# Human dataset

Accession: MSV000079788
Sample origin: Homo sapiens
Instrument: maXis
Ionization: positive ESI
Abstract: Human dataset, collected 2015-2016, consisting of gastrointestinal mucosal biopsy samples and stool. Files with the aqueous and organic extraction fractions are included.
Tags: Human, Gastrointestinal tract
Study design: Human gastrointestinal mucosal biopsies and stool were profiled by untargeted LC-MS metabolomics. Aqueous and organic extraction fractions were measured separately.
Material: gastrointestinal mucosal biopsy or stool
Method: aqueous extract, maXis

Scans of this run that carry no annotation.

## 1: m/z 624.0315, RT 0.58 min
331.9517 (0.012) 351.9577 (0.012) 393.9680 (0.030) 413.9747 (0.020) 415.9698 (0.021) 455.9850 (0.027) 457.9799 (0.012) 475.9916 (0.032) 477.9866 (0.048) 540.0039 (0.109)
541.0037 (0.015) 558.0130 (0.038) 622.0281 (1.000) 624.0309 (0.022)

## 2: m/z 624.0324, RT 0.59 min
289.9402 (0.012) 331.9514 (0.019) 351.9571 (0.014) 393.9679 (0.034) 413.9753 (0.022) 415.9702 (0.026) 455.9857 (0.028) 475.9918 (0.036) 477.9869 (0.059) 540.0042 (0.129)
541.0067 (0.015) 558.0140 (0.047) 622.0283 (1.000) 624.0309 (0.027)

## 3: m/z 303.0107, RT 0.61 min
107.0591 (0.090) 108.0670 (0.300) 159.0770 (0.065) 169.0605 (0.189) 170.0680 (0.065) 185.0803 (0.556) 186.0877 (1.000) 187.0908 (0.214) 204.0313 (0.079) 206.0283 (0.074)
219.0413 (0.084) 221.0567 (0.527) 222.0594 (0.108) 223.0541 (0.284)

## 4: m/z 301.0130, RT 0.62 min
107.0586 (0.155) 108.0674 (0.286) 169.0614 (0.092) 170.0647 (0.044) 185.0802 (0.542) 186.0885 (1.000) 187.0909 (0.150) 204.0299 (0.160) 205.0359 (0.037) 206.0259 (0.079)
219.0424 (0.048) 221.0565 (0.649) 222.0590 (0.124) 223.0546 (0.183)

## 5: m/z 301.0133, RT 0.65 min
107.0594 (0.158) 108.0667 (0.193) 159.0761 (0.061) 169.0632 (0.088) 170.0676 (0.076) 185.0810 (0.403) 186.0880 (1.000) 187.0923 (0.099) 204.0307 (0.182) 206.0297 (0.050)
219.0401 (0.088) 221.0564 (0.523) 222.0585 (0.062) 223.0541 (0.188)

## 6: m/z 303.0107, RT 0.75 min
107.0590 (0.105) 108.0672 (0.286) 159.0781 (0.045) 169.0621 (0.088) 184.0701 (0.055) 185.0799 (0.526) 186.0877 (1.000) 187.0908 (0.160) 204.0302 (0.101) 206.0264 (0.066)
219.0406 (0.064) 221.0568 (0.421) 222.0589 (0.111) 223.0548 (0.224)

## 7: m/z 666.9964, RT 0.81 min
125.9869 (0.015) 289.9430 (0.017) 333.9433 (0.017) 393.9674 (0.017) 415.9659 (0.016) 475.9926 (0.029) 477.9898 (0.018) 540.0049 (0.109) 541.0001 (0.018) 602.0247 (0.020)
622.0268 (1.000) 622.1439 (0.015) 623.0278 (0.175) 624.0306 (0.041)

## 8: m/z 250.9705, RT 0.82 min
110.9781 (0.137) 113.9619 (0.124) 115.9575 (1.000) 133.9677 (0.124) 134.9451 (0.133) 149.9848 (0.133) 151.9730 (0.137) 166.9112 (0.126) 168.9668 (0.133) 177.9127 (0.120)
187.0378 (0.155) 202.9611 (0.137) 216.0960 (0.124) 225.0497 (0.142)

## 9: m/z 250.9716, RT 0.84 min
97.9666 (0.082) 113.9591 (0.081) 115.9577 (1.000) 117.9589 (0.090) 133.9676 (0.268) 141.9592 (0.106) 155.9936 (0.088) 162.8933 (0.083) 169.9181 (0.109) 170.9779 (0.126)
181.9993 (0.103) 185.8923 (0.104) 189.1561 (0.083) 221.9975 (0.083)

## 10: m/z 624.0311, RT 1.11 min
289.9420 (0.013) 331.9521 (0.017) 351.9573 (0.012) 393.9688 (0.032) 413.9743 (0.018) 415.9704 (0.016) 455.9847 (0.026) 475.9911 (0.033) 477.9866 (0.048) 540.0048 (0.126)
541.0076 (0.017) 558.0151 (0.038) 622.0286 (1.000) 624.0317 (0.029)

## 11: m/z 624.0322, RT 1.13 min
289.9404 (0.013) 331.9513 (0.017) 393.9685 (0.026) 413.9749 (0.018) 415.9701 (0.018) 455.9852 (0.028) 457.9822 (0.012) 475.9911 (0.030) 477.9872 (0.051) 540.0048 (0.110)
541.0050 (0.015) 558.0152 (0.042) 622.0285 (1.000) 624.0320 (0.019)

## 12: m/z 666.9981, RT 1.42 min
185.0450 (0.015) 393.9677 (0.018) 455.9899 (0.026) 457.9996 (0.022) 459.8794 (0.018) 475.9948 (0.032) 477.9836 (0.046) 518.0106 (0.019) 540.0029 (0.111) 558.0140 (0.027)
602.0228 (0.031) 622.0266 (1.000) 623.0292 (0.138) 624.0342 (0.033)

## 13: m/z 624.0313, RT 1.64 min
289.9411 (0.013) 331.9525 (0.018) 351.9574 (0.013) 393.9684 (0.038) 413.9742 (0.020) 415.9704 (0.019) 455.9849 (0.029) 475.9908 (0.030) 477.9875 (0.049) 540.0042 (0.125)
541.0060 (0.017) 558.0148 (0.038) 622.0287 (1.000) 624.0309 (0.021)

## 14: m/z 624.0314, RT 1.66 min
290.9263 (0.010) 331.9516 (0.019) 351.9581 (0.013) 393.9691 (0.027) 413.9755 (0.021) 415.9709 (0.014) 455.9850 (0.027) 475.9905 (0.030) 477.9873 (0.048) 540.0048 (0.119)
541.0059 (0.015) 558.0153 (0.040) 622.0291 (1.000) 624.0320 (0.023)

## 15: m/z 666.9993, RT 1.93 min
413.9779 (0.039) 435.9770 (0.022) 455.9799 (0.036) 475.9883 (0.023) 477.9825 (0.049) 540.0024 (0.111) 540.9964 (0.023) 558.0086 (0.022) 582.0083 (0.025) 602.0181 (0.029)
622.0261 (1.000) 622.1388 (0.038) 623.0295 (0.174) 624.0250 (0.049)

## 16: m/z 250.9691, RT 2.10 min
95.0453 (0.102) 99.9861 (0.096) 113.9644 (0.186) 115.9588 (1.000) 116.9541 (0.094) 123.9536 (0.124) 124.0001 (0.130) 133.9685 (0.133) 136.9336 (0.115) 172.0791 (0.099)
185.0449 (0.120) 190.8796 (0.110) 203.9348 (0.100) 213.1431 (0.142)

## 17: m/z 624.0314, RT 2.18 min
289.9417 (0.015) 331.9508 (0.015) 351.9579 (0.012) 393.9673 (0.033) 413.9743 (0.020) 415.9692 (0.017) 455.9840 (0.025) 475.9907 (0.024) 477.9861 (0.044) 540.0043 (0.118)
541.0073 (0.014) 558.0134 (0.039) 622.0287 (1.000) 624.0317 (0.025)

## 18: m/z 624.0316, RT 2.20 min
331.9525 (0.018) 351.9574 (0.013) 393.9676 (0.036) 413.9749 (0.019) 415.9702 (0.019) 455.9854 (0.024) 457.9825 (0.011) 475.9921 (0.026) 477.9869 (0.047) 540.0041 (0.108)
541.0056 (0.014) 558.0146 (0.037) 622.0285 (1.000) 624.0331 (0.025)

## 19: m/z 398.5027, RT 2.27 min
113.9616 (0.284) 115.9574 (1.000) 133.9684 (0.282) 142.9771 (0.169) 222.8533 (0.158) 256.8825 (0.154) 267.9404 (0.154) 316.9831 (0.284) 329.9570 (0.164) 353.9598 (0.186)
355.9477 (0.161) 373.9605 (0.210) 375.9582 (0.175) 393.9679 (0.197)

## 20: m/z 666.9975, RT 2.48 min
230.9900 (0.022) 393.9766 (0.023) 415.9662 (0.033) 477.9835 (0.043) 485.0458 (0.024) 539.9986 (0.117) 541.0084 (0.028) 553.2556 (0.023) 563.0143 (0.026) 602.0201 (0.054)
622.0266 (1.000) 622.1102 (0.027) 623.0272 (0.139) 624.0337 (0.056)

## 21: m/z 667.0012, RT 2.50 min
147.9541 (0.036) 321.8922 (0.030) 393.9672 (0.041) 404.3551 (0.033) 415.9664 (0.032) 477.9867 (0.062) 519.9987 (0.062) 540.0038 (0.135) 558.0087 (0.062) 602.0303 (0.033)
622.0260 (1.000) 622.1402 (0.029) 623.0288 (0.182) 623.1741 (0.029)

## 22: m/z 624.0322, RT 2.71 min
331.9527 (0.017) 351.9573 (0.015) 393.9682 (0.025) 413.9751 (0.022) 415.9701 (0.013) 455.9849 (0.023) 475.9913 (0.026) 477.9864 (0.044) 540.0049 (0.135) 541.0067 (0.018)
558.0153 (0.035) 622.0284 (1.000) 624.0301 (0.029)

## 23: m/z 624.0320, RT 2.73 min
289.9406 (0.014) 331.9525 (0.018) 351.9586 (0.016) 393.9681 (0.032) 413.9736 (0.016) 415.9706 (0.016) 455.9847 (0.023) 475.9912 (0.033) 477.9870 (0.047) 540.0040 (0.112)
541.0056 (0.016) 558.0142 (0.042) 622.0286 (1.000) 624.0322 (0.023)

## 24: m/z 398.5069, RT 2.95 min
115.9578 (1.000) 131.9756 (0.139) 133.9688 (0.309) 229.0425 (0.140) 229.9173 (0.142) 232.9853 (0.139) 272.9354 (0.145) 287.9488 (0.171) 288.9298 (0.184) 308.9750 (0.281)
316.9803 (0.251) 373.9624 (0.148) 376.9454 (0.165) 393.9714 (0.191)

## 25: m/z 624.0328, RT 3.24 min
289.9416 (0.015) 331.9518 (0.022) 351.9594 (0.013) 393.9689 (0.040) 413.9748 (0.025) 415.9684 (0.023) 455.9859 (0.029) 475.9913 (0.035) 477.9859 (0.057) 540.0046 (0.141)
541.0084 (0.016) 558.0140 (0.053) 622.0289 (1.000) 624.0315 (0.023)

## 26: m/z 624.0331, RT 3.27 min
331.9518 (0.015) 351.9596 (0.011) 393.9689 (0.032) 413.9723 (0.028) 415.9713 (0.019) 455.9850 (0.031) 457.9814 (0.012) 475.9904 (0.031) 477.9864 (0.060) 540.0048 (0.114)
541.0071 (0.014) 558.0143 (0.037) 622.0289 (1.000) 624.0322 (0.020)

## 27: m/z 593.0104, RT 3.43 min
136.0571 (0.026) 140.0262 (0.029) 152.0565 (0.029) 307.0013 (1.000) 308.0045 (0.144) 308.9978 (0.499) 309.0826 (0.029) 309.9982 (0.072) 310.9840 (0.034) 313.9814 (0.029)
314.9769 (0.025) 325.0196 (0.046) 358.9849 (0.054) 374.9586 (0.027)

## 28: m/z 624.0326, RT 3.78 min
289.9429 (0.013) 331.9520 (0.018) 351.9575 (0.015) 393.9688 (0.032) 413.9751 (0.025) 415.9716 (0.025) 455.9847 (0.024) 475.9913 (0.035) 477.9872 (0.054) 540.0044 (0.117)
541.0057 (0.022) 558.0142 (0.041) 622.0288 (1.000) 624.0320 (0.025)

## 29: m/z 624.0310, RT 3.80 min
289.9417 (0.014) 331.9530 (0.018) 351.9576 (0.016) 393.9683 (0.041) 413.9741 (0.030) 415.9692 (0.027) 455.9843 (0.034) 475.9906 (0.033) 477.9868 (0.051) 540.0043 (0.154)
541.0063 (0.022) 558.0142 (0.049) 622.0283 (1.000) 624.0316 (0.025)

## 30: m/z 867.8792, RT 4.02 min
185.0527 (0.159) 203.0626 (0.324) 231.0596 (0.621) 317.2173 (0.168) 326.1315 (0.209) 332.1047 (0.287) 344.1425 (0.216) 360.1023 (1.000) 361.1064 (0.200) 432.2396 (0.162)
459.1671 (0.323) 561.2902 (0.159) 574.1954 (0.457) 690.3229 (0.316)

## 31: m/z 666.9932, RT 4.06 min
371.8053 (0.040) 373.8857 (0.041) 417.4550 (0.042) 477.9895 (0.050) 523.5273 (0.042) 539.9045 (0.041) 539.9995 (0.108) 559.0128 (0.042) 579.9507 (0.047) 622.0280 (1.000)
622.1091 (0.062) 623.0344 (0.117) 623.0905 (0.054) 624.1329 (0.048)

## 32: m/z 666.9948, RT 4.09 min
186.0118 (0.040) 292.0096 (0.041) 311.9348 (0.045) 321.1547 (0.044) 394.9770 (0.042) 459.7904 (0.041) 476.9832 (0.040) 477.9896 (0.061) 494.8538 (0.040) 495.9976 (0.041)
540.0068 (0.138) 621.9100 (0.044) 622.0266 (1.000) 623.0339 (0.144)

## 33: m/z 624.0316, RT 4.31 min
289.9403 (0.012) 331.9509 (0.018) 351.9572 (0.014) 393.9695 (0.036) 413.9751 (0.019) 415.9703 (0.027) 455.9862 (0.024) 475.9908 (0.030) 477.9875 (0.049) 540.0046 (0.128)
541.0060 (0.015) 558.0148 (0.041) 622.0289 (1.000) 624.0331 (0.023)

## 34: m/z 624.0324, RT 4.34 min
289.9411 (0.011) 331.9518 (0.023) 351.9576 (0.010) 393.9683 (0.035) 413.9750 (0.021) 415.9704 (0.020) 455.9858 (0.027) 475.9913 (0.034) 477.9888 (0.047) 540.0051 (0.122)
541.0076 (0.013) 558.0146 (0.038) 622.0286 (1.000) 624.0323 (0.023)

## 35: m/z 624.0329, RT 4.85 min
289.9421 (0.015) 331.9517 (0.020) 351.9606 (0.018) 393.9691 (0.032) 413.9749 (0.023) 415.9702 (0.022) 455.9856 (0.029) 475.9919 (0.036) 477.9884 (0.057) 540.0048 (0.131)
541.0070 (0.017) 558.0153 (0.036) 622.0289 (1.000) 624.0341 (0.022)

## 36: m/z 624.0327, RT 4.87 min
289.9409 (0.014) 331.9512 (0.017) 351.9585 (0.013) 393.9688 (0.035) 413.9748 (0.016) 415.9708 (0.022) 455.9855 (0.027) 475.9911 (0.030) 477.9877 (0.053) 540.0050 (0.124)
541.0053 (0.016) 558.0156 (0.037) 622.0287 (1.000) 624.0310 (0.021)

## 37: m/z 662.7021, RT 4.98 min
129.1020 (0.461) 173.1287 (0.321) 186.1225 (0.263) 229.1565 (0.469) 243.1260 (0.198) 296.1950 (0.295) 315.1707 (0.259) 387.1743 (0.256) 477.9881 (0.394) 540.0051 (0.217)
622.0275 (1.000) 622.1238 (0.222) 639.9667 (0.229) 643.3334 (0.193)

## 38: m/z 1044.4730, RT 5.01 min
341.1105 (0.557) 359.1263 (0.595) 462.2635 (1.000) 486.1891 (0.775) 549.3007 (0.554) 583.2119 (0.519) 601.2198 (0.626) 731.2683 (0.592) 735.3634 (0.650) 819.3255 (0.979)
918.4001 (0.557) 919.3992 (0.505) 935.4409 (0.633) 1044.4705 (0.585)

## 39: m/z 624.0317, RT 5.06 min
289.9409 (0.015) 331.9518 (0.020) 351.9587 (0.014) 393.9694 (0.036) 413.9742 (0.027) 415.9719 (0.019) 455.9848 (0.028) 475.9907 (0.034) 477.9868 (0.056) 540.0041 (0.135)
541.0074 (0.018) 558.0134 (0.048) 622.0286 (1.000) 624.0341 (0.020)

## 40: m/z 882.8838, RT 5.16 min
158.0441 (0.412) 185.1597 (0.251) 231.0587 (0.354) 250.1224 (0.368) 273.0722 (0.320) 360.1021 (0.339) 388.0934 (0.875) 438.1753 (0.451) 501.1790 (1.000) 502.1872 (0.434)
572.2153 (0.839) 573.2231 (0.359) 643.2532 (0.556) 855.4226 (0.302)

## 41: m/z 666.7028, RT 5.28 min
129.0996 (0.092) 173.1283 (0.041) 201.1204 (0.061) 295.1431 (0.041) 330.1495 (0.040) 387.2914 (0.042) 477.9916 (0.052) 522.7635 (0.051) 540.0067 (0.119) 602.0410 (0.054)
603.0833 (0.043) 622.0267 (1.000) 622.1382 (0.053) 623.0265 (0.238)

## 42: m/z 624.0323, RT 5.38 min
289.9409 (0.015) 331.9516 (0.021) 351.9583 (0.014) 393.9681 (0.029) 413.9765 (0.029) 415.9720 (0.017) 455.9862 (0.028) 475.9917 (0.039) 477.9875 (0.054) 540.0046 (0.125)
541.0078 (0.015) 558.0145 (0.042) 622.0291 (1.000) 624.0317 (0.026)

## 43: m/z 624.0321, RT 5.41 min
289.9410 (0.017) 331.9532 (0.022) 351.9572 (0.018) 393.9694 (0.039) 413.9754 (0.018) 415.9703 (0.023) 455.9851 (0.038) 475.9918 (0.034) 477.9883 (0.059) 540.0055 (0.127)
541.0059 (0.017) 558.0138 (0.049) 622.0292 (1.000) 624.0324 (0.028)

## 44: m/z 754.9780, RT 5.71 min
103.0544 (0.315) 120.0794 (0.454) 129.1004 (1.000) 215.0476 (0.203) 215.1400 (0.344) 230.1142 (0.200) 240.1325 (0.286) 241.1329 (0.203) 311.1625 (0.210) 375.2094 (0.219)
462.2046 (0.197) 527.3227 (0.266) 547.7864 (0.217) 621.3044 (0.444)

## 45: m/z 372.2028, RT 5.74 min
101.9936 (0.067) 150.8969 (0.058) 150.9458 (0.067) 171.1134 (0.061) 176.9258 (0.059) 229.9184 (0.069) 286.8760 (0.067) 296.9765 (0.066) 301.2532 (0.059) 327.9937 (0.061)
331.1818 (0.133) 343.2072 (0.063) 344.2190 (0.099) 372.2065 (1.000)

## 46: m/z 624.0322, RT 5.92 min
289.9419 (0.012) 331.9529 (0.023) 351.9585 (0.017) 393.9691 (0.045) 413.9752 (0.019) 415.9704 (0.019) 455.9864 (0.026) 475.9915 (0.028) 477.9884 (0.057) 540.0048 (0.141)
541.0071 (0.016) 558.0141 (0.040) 622.0293 (1.000) 624.0333 (0.026)

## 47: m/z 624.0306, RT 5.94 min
289.9408 (0.012) 331.9532 (0.019) 351.9583 (0.022) 393.9684 (0.040) 413.9764 (0.024) 415.9699 (0.018) 455.9843 (0.028) 475.9923 (0.035) 477.9870 (0.054) 540.0046 (0.132)
541.0073 (0.018) 558.0153 (0.054) 622.0286 (1.000) 624.0314 (0.030)

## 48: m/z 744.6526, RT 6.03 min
120.0796 (0.637) 129.1008 (1.000) 130.0640 (0.210) 132.0806 (0.154) 136.0738 (0.242) 159.0897 (0.737) 167.0805 (0.119) 201.1213 (0.106) 216.0990 (0.111) 233.0936 (0.110)
260.1371 (0.108) 263.1010 (0.145) 277.1145 (0.108) 316.1291 (0.122)

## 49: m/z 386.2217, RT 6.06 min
96.9817 (0.077) 136.0654 (0.072) 145.0192 (0.069) 171.9778 (0.068) 205.9814 (0.068) 222.1106 (0.070) 222.9082 (0.089) 263.0952 (0.070) 309.8811 (0.072) 323.1923 (0.070)
345.1931 (0.299) 359.2304 (0.075) 370.1928 (0.075) 386.2195 (1.000)

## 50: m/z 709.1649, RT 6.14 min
120.0798 (0.988) 129.1014 (1.000) 130.0628 (0.425) 132.0785 (0.378) 136.0737 (0.547) 159.0892 (0.811) 187.1039 (0.357) 195.1079 (0.406) 204.1344 (0.477) 233.0957 (0.381)
239.1460 (0.351) 249.1219 (0.334) 288.1346 (0.351) 460.2555 (0.323)

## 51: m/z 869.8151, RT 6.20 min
102.0538 (0.237) 110.0713 (0.315) 120.0782 (0.516) 129.1004 (1.000) 130.0623 (0.508) 136.0739 (0.633) 159.0888 (0.797) 173.1249 (0.304) 187.1421 (0.224) 215.1002 (0.228)
216.0976 (0.280) 245.0769 (0.306) 249.1239 (0.260) 260.1371 (0.330)

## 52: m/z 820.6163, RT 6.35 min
110.0716 (0.226) 120.0795 (1.000) 129.1010 (0.668) 130.0621 (0.232) 136.0746 (0.516) 159.0911 (0.303) 173.1268 (0.277) 186.0853 (0.214) 197.1272 (0.224) 198.0859 (0.276)
200.1388 (0.260) 213.0870 (0.237) 316.1185 (0.252) 372.1826 (0.237)

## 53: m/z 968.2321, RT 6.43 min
103.0532 (0.245) 120.0794 (0.617) 129.1007 (1.000) 187.1060 (0.246) 197.1260 (0.215) 211.1049 (0.250) 228.1724 (0.208) 233.1641 (0.273) 235.1105 (0.181) 243.1313 (0.310)
244.0907 (0.279) 261.1603 (0.246) 262.1625 (0.181) 731.8841 (0.255)

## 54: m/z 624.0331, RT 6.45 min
289.9406 (0.012) 331.9518 (0.023) 351.9595 (0.014) 393.9691 (0.032) 413.9749 (0.022) 415.9710 (0.021) 455.9864 (0.032) 475.9925 (0.033) 477.9883 (0.050) 540.0059 (0.123)
541.0075 (0.015) 558.0147 (0.048) 622.0294 (1.000) 624.0306 (0.025)

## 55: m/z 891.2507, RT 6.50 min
120.0793 (1.000) 129.1011 (0.546) 136.0744 (0.376) 159.0906 (0.379) 169.0968 (0.265) 187.1061 (0.301) 201.1220 (0.295) 215.0997 (0.300) 228.1342 (0.192) 233.1609 (0.279)
244.0888 (0.249) 244.1255 (0.206) 258.1057 (0.196) 261.1577 (0.220)

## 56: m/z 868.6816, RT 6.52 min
110.0700 (0.325) 120.0789 (0.916) 129.1013 (1.000) 136.0732 (0.722) 141.1011 (0.337) 155.0796 (0.298) 159.0902 (0.305) 185.1642 (0.276) 187.1044 (0.287) 213.1588 (0.262)
217.0807 (0.264) 217.1320 (0.282) 222.1252 (0.276) 287.1666 (0.282)

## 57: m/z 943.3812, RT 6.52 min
110.0699 (0.318) 120.0788 (1.000) 129.0999 (0.834) 130.0631 (0.328) 136.0748 (0.580) 159.0898 (0.674) 167.0804 (0.240) 171.1132 (0.240) 173.1262 (0.211) 186.1229 (0.266)
198.0846 (0.220) 201.1239 (0.235) 242.1848 (0.267) 243.1396 (0.287)

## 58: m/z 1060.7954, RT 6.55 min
120.0783 (0.341) 129.1000 (1.000) 136.0724 (0.427) 159.0902 (0.190) 181.0954 (0.128) 186.1191 (0.163) 187.1062 (0.159) 201.0846 (0.120) 202.0801 (0.135) 228.1703 (0.189)
231.1662 (0.204) 245.1291 (0.132) 256.1284 (0.131) 469.3134 (0.135)

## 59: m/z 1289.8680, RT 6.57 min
120.0782 (0.390) 129.1011 (1.000) 136.0719 (0.278) 228.1701 (0.256) 231.1688 (0.256) 233.1683 (0.263) 244.0914 (0.245) 261.1590 (0.231) 314.1661 (0.287) 326.1329 (0.312)
356.2288 (0.239) 425.2340 (0.233) 577.1560 (0.236) 844.9924 (0.270)

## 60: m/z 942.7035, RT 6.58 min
120.0796 (1.000) 129.1011 (0.721) 136.0751 (0.456) 173.1260 (0.318) 187.0714 (0.294) 205.0974 (0.405) 216.0976 (0.456) 231.0983 (0.334) 242.1478 (0.491) 277.1138 (0.401)
716.4418 (0.340) 716.9448 (0.335) 823.5109 (0.317) 824.0052 (0.405)
